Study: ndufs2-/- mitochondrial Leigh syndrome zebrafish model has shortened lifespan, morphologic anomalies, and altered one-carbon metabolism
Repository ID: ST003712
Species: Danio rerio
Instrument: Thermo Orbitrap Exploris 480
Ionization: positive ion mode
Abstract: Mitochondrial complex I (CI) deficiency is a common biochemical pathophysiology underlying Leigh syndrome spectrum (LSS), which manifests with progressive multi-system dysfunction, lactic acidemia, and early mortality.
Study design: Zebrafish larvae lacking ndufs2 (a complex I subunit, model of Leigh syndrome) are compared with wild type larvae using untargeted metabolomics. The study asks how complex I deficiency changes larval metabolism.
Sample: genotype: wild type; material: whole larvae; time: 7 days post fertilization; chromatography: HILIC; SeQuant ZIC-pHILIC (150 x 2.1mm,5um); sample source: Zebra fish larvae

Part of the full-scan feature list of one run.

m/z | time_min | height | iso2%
302.147 | 6.00 | 1.1e5 | -
407.079 | 6.00 | 9.1e4 | -
401.075 | 6.00 | 9.0e4 | -
144.033 | 6.00 | 8.3e4 | -
341.063 | 6.03 | 8.0e5 | -
234.048 | 6.03 | 2.9e5 | -
250.025 | 6.03 | 1.9e5 | -
191.010 | 6.03 | 1.8e5 | -
501.341 | 6.03 | 1.8e5 | -
719.375 | 6.03 | 1.7e5 | -
195.123 | 6.03 | 1.7e5 | -
576.095 | 6.03 | 1.6e5 | -
534.097 | 6.03 | 1.6e5 | -
552.068 | 6.03 | 1.2e5 | -
253.119 | 6.03 | 1.2e5 | -
751.876 | 6.03 | 9.7e4 | -
252.058 | 6.03 | 8.6e4 | -
186.124 | 6.03 | 8.6e4 | -
151.097 | 6.03 | 8.4e4 | -
98.975 | 6.03 | 8.3e4 | -
498.108 | 6.03 | 7.4e4 | -
162.113 | 6.05 | 5.8e5 | -
628.185 | 6.05 | 5.3e5 | -
347.071 | 6.05 | 4.7e5 | -
153.041 | 6.05 | 4.3e5 | -
104.071 | 6.05 | 3.4e5 | -
194.103 | 6.05 | 2.6e5 | -
643.162 | 6.05 | 2.0e5 | -
326.086 | 6.05 | 1.8e5 | -
159.092 | 6.05 | 1.6e5 | -
560.121 | 6.05 | 1.5e5 | -
918.951 | 6.05 | 1.5e5 | -
146.060 | 6.05 | 1.4e5 | -
416.288 | 6.05 | 1.3e5 | -
476.126 | 6.05 | 1.1e5 | -
304.104 | 6.05 | 9.7e4 | -
144.081 | 6.05 | 9.4e4 | -
846.294 | 6.05 | 8.6e4 | -
184.145 | 6.05 | 8.4e4 | -
1054.076 | 6.05 | 8.0e4 | -
